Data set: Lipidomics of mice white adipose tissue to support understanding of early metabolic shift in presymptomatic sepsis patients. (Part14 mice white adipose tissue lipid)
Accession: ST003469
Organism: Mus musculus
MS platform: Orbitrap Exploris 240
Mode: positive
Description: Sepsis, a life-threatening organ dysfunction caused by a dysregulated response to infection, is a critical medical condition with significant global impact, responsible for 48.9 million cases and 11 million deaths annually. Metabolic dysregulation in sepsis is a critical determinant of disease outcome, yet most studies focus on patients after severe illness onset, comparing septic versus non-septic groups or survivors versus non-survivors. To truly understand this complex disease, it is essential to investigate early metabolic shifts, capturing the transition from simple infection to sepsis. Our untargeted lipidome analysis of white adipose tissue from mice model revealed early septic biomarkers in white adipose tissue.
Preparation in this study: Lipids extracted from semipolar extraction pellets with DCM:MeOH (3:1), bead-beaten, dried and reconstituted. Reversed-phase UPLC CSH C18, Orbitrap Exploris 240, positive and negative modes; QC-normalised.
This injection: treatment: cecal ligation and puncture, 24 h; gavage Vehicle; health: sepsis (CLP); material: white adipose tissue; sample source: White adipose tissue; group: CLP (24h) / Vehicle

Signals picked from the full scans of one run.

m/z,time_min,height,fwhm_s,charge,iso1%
327.289,2.15,3.7e6,7,1,23
466.316,2.16,7.5e5,4,1,27
515.396,2.17,4.8e6,3,2,56
415.237,2.17,4.4e6,5,1,24
707.503,2.17,3.6e6,6,1,41
690.533,2.17,3.1e6,6,-,-
713.512,2.17,2.9e6,3,1,40
313.274,2.17,2.0e6,5,1,22
714.473,2.17,1.8e6,5,1,46
331.284,2.17,1.3e6,5,1,26
683.544,2.17,1.2e6,3,1,31
685.521,2.17,1.2e6,5,1,25
735.485,2.17,1.1e6,4,1,39
1037.772,2.17,9.9e5,3,1,52
762.503,2.17,9.2e5,3,1,43
706.507,2.17,7.2e5,6,-,-
685.578,2.18,3.0e6,6,-,-
532.340,2.18,1.7e6,4,1,33
479.335,2.18,8.9e5,3,1,39
472.363,2.21,6.1e6,4,1,28
201.112,2.21,4.0e6,4,1,11
528.426,2.22,3.3e6,4,1,37
500.395,2.22,1.1e6,5,1,27
408.308,2.22,1.0e6,3,1,25
228.196,2.23,1.6e6,4,1,11
742.637,2.23,1.0e6,4,1,51
355.070,2.24,2.8e6,4,1,25
431.384,2.24,1.1e6,3,1,28
459.416,2.24,1.0e6,4,1,28
442.389,2.26,1.0e6,5,1,30
690.141,2.27,1.0e6,4,1,53
540.124,2.28,1.1e6,6,1,41
523.097,2.28,8.2e5,5,1,43
424.415,2.36,2.0e6,4,1,29
519.139,2.37,7.6e5,5,1,46
466.426,2.39,7.3e5,5,1,32
225.185,2.41,1.1e6,4,1,15
690.141,2.42,7.8e5,5,1,60
429.089,2.43,2.4e6,4,1,38
447.099,2.43,1.1e6,4,1,36
459.416,2.44,8.6e5,4,1,27
228.196,2.44,8.4e5,4,1,17
484.436,2.47,1.0e6,5,1,34
421.195,2.53,1.1e6,4,1,28
534.355,2.55,3.5e6,5,1,31
547.402,2.60,1.7e6,4,1,37
447.099,2.60,9.2e5,5,1,41
474.313,2.60,8.9e5,4,1,29
419.313,2.62,1.4e6,4,1,27
442.389,2.63,7.9e5,5,1,29
410.399,2.66,1.7e6,4,1,29
328.321,2.69,3.8e6,4,1,22
459.383,2.71,1.3e6,5,1,35
297.279,2.72,7.2e5,4,1,17
530.376,2.73,1.4e6,5,1,33
457.287,2.73,1.1e6,5,1,30
431.388,2.73,9.0e5,5,1,30
658.444,2.74,2.4e6,5,1,41
659.540,2.74,1.0e6,3,1,38
654.584,2.74,1.0e6,3,1,38
682.616,2.74,7.9e5,4,1,38
710.647,2.74,7.2e5,4,1,47
255.195,2.77,6.1e6,5,1,15
522.452,2.77,4.9e6,4,1,34
550.483,2.77,4.4e6,4,1,39
237.185,2.77,2.2e6,5,1,18
536.468,2.77,1.7e6,4,1,38
494.420,2.77,1.2e6,5,1,34
515.350,2.78,1.3e6,5,1,34
421.194,2.79,7.3e5,5,1,30
224.063,2.92,6.0e6,5,-,-
633.150,2.92,3.7e6,5,-,-
225.043,2.92,3.2e6,4,-,-
630.262,2.92,1.8e6,5,-,-
655.206,2.92,1.3e6,6,-,-
268.978,2.92,1.0e6,6,-,-
248.059,2.92,9.0e5,5,-,-
389.112,2.93,5.7e6,4,1,29
225.061,2.93,5.3e6,4,-,-
203.086,2.93,3.9e6,3,-,-
634.151,2.93,3.2e6,4,1,52
241.074,2.93,2.6e6,5,-,-
642.210,2.93,2.6e6,5,1,56
299.062,2.93,2.4e6,4,-,-
429.089,2.93,2.0e6,3,-,-
297.083,2.93,2.0e6,4,-,-
630.125,2.93,1.9e6,5,-,-
207.033,2.93,1.2e6,5,-,-
227.022,2.93,1.1e6,5,-,-
672.205,2.93,1.0e6,5,1,63
281.052,2.93,8.8e5,4,-,-
285.010,2.93,8.3e5,4,-,-
375.096,2.93,7.9e5,5,-,-
684.258,2.94,2.7e6,5,1,59
227.449,2.95,7.7e5,6,-,-
653.121,2.95,7.0e5,5,-,-
456.369,2.98,7.4e5,5,1,36
512.433,3.00,7.0e5,4,-,-
312.362,3.01,1.3e6,5,1,25
433.329,3.01,8.4e5,4,1,33
